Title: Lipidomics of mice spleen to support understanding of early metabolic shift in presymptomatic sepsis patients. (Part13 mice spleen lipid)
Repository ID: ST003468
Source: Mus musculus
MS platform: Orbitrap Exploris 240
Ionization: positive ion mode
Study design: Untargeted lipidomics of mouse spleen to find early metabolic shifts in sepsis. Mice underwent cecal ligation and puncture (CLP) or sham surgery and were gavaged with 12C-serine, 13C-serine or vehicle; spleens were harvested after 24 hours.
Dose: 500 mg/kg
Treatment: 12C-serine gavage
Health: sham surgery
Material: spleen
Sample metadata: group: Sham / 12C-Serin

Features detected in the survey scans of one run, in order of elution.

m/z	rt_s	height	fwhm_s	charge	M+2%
1009.161	613	2.4e5	9	1	-
938.538	613	2.2e5	12	1	-
834.599	615	3.2e5	16	1	-
740.518	615	2.9e5	15	-	-
809.656	616	4.5e5	15	1	18
776.559	616	3.3e5	17	-	-
658.541	616	5.0e5	10	1	14
663.495	617	3.2e5	10	1	-
679.471	617	2.9e5	10	-	-
636.557	617	2.7e5	9	1	-
613.481	618	7.7e5	9	1	-
629.454	618	6.4e5	9	1	18
1087.250	618	2.4e5	11	1	-
1086.248	618	2.2e5	11	-	-
608.525	618	1.1e6	11	1	12
862.632	619	8.7e5	16	1	20
1049.202	620	6.6e5	11	1	16
728.230	620	3.9e5	9	1	46
1100.267	620	1.1e6	10	1	98
1072.234	620	4.7e5	11	1	91
1104.264	621	4.6e5	11	1	21
214.918	622	2.3e5	37	-	-
288.922	625	2.6e5	35	-	-
432.280	625	2.2e5	54	-	-
282.905	626	2.9e5	40	-	-
802.285	626	9.7e5	6	-	-
803.285	626	9.2e5	5	1	40
860.237	626	6.9e5	10	1	-
954.281	626	3.6e5	6	1	-
849.235	626	3.1e5	3	-	-
890.282	627	7.2e5	8	1	89
1106.171	627	6.4e5	10	1	47
1104.171	627	5.5e5	9	-	-
982.313	627	4.2e5	7	-	-
1160.231	627	4.1e5	7	1	-
686.551	627	4.1e5	7	1	-
744.260	627	3.6e5	8	-	-
820.583	627	2.8e5	8	-	-
821.588	627	2.4e5	8	-	-
855.150	628	1.7e6	9	-	-
